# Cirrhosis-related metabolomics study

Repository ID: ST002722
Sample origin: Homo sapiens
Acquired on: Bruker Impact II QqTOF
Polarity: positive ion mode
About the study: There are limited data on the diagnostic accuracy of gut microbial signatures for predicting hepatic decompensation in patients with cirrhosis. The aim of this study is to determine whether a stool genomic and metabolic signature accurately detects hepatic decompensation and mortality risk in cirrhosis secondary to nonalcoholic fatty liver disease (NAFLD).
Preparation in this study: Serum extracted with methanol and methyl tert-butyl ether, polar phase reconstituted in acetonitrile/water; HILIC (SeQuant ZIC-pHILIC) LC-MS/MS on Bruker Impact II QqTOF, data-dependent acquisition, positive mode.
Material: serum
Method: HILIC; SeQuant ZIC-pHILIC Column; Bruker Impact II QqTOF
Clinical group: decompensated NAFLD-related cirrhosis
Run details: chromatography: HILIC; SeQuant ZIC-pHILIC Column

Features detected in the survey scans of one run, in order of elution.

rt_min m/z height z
2.02 843.592 6.4e3 2
2.02 545.387 6.0e3 -
2.02 428.326 5.7e3 -
2.02 647.959 4.7e3 -
2.02 879.621 4.7e3 -
2.02 501.360 4.6e3 -
2.02 567.404 4.5e3 -
2.02 895.625 4.3e3 1
2.02 699.492 4.1e3 3
2.02 923.647 4.1e3 -
2.02 384.303 4.0e3 -
2.02 611.429 4.0e3 -
2.02 631.783 3.8e3 3
2.02 902.626 3.8e3 -
2.02 612.436 3.7e3 -
2.02 597.761 3.7e3 -
2.02 916.640 3.7e3 1
2.02 479.347 3.7e3 -
2.02 552.897 3.7e3 -
2.02 617.109 3.5e3 -
2.02 578.412 3.5e3 3
2.02 823.585 3.5e3 -
2.02 881.115 3.5e3 -
2.02 968.673 3.3e3 -
2.02 685.151 3.1e3 3
2.02 652.461 3.1e3 -
2.02 665.805 3.1e3 3
2.02 651.133 3.0e3 3
2.02 618.936 3.0e3 -
2.02 559.067 2.8e3 -
2.02 573.744 2.8e3 -
2.02 352.329 2.7e3 -
2.07 492.324 1.3e4 1
2.07 604.432 1.2e4 1
2.07 648.459 1.0e4 1
2.07 706.498 9.4e3 1
2.07 516.379 8.9e3 -
2.07 464.294 8.3e3 -
2.07 472.352 7.5e3 -
2.07 478.309 6.7e3 -
2.07 794.557 6.4e3 1
2.07 838.582 4.5e3 -
2.07 656.465 4.4e3 3
2.07 633.443 4.4e3 -
2.07 909.636 4.4e3 -
2.07 714.502 4.2e3 3
2.07 887.620 3.9e3 2
2.07 607.766 3.8e3 3
2.07 671.140 3.7e3 3
2.07 641.790 3.7e3 3
2.07 675.811 3.6e3 3
2.07 627.113 3.5e3 3
2.07 636.455 3.5e3 3
2.07 538.380 3.4e3 -
2.07 661.135 3.4e3 -
2.07 622.440 3.3e3 3
2.07 680.816 3.3e3 3
2.07 637.450 3.3e3 -
2.07 593.089 3.2e3 3
2.07 646.791 3.2e3 3
2.07 882.611 3.1e3 -
2.07 733.852 3.1e3 3
2.07 695.157 3.0e3 3
2.07 457.332 3.0e3 -
2.07 494.350 3.0e3 -
2.07 753.196 3.0e3 3
2.07 709.505 2.8e3 3
2.07 661.797 2.8e3 -
2.07 874.611 2.8e3 -
2.07 845.588 2.8e3 -
2.07 617.771 2.8e3 -
2.11 546.391 1.2e4 -
2.11 502.365 1.2e4 1
2.11 590.418 1.1e4 1
2.11 560.405 1.1e4 -
2.11 414.313 8.9e3 -
2.11 634.444 8.4e3 1
2.11 692.486 8.3e3 1
2.11 736.515 7.0e3 1
2.11 678.472 6.4e3 1
2.11 780.545 5.3e3 1
2.11 370.287 5.0e3 -
2.11 758.535 4.5e3 -
2.11 564.384 4.4e3 -
2.11 824.573 4.3e3 -
2.11 724.508 4.1e3 1
2.11 719.838 3.5e3 3
2.11 690.820 3.4e3 -
2.11 802.562 3.4e3 -
2.11 748.859 3.2e3 -
2.11 719.175 3.2e3 -
2.11 809.571 3.1e3 -
2.11 585.278 3.0e3 -
2.11 729.182 3.0e3 3
2.11 773.208 2.9e3 -
2.16 303.224 1.1e4 -
2.16 458.339 1.1e4 -
2.16 285.213 5.7e3 -
2.16 309.234 5.2e3 -
2.16 547.356 4.1e3 -
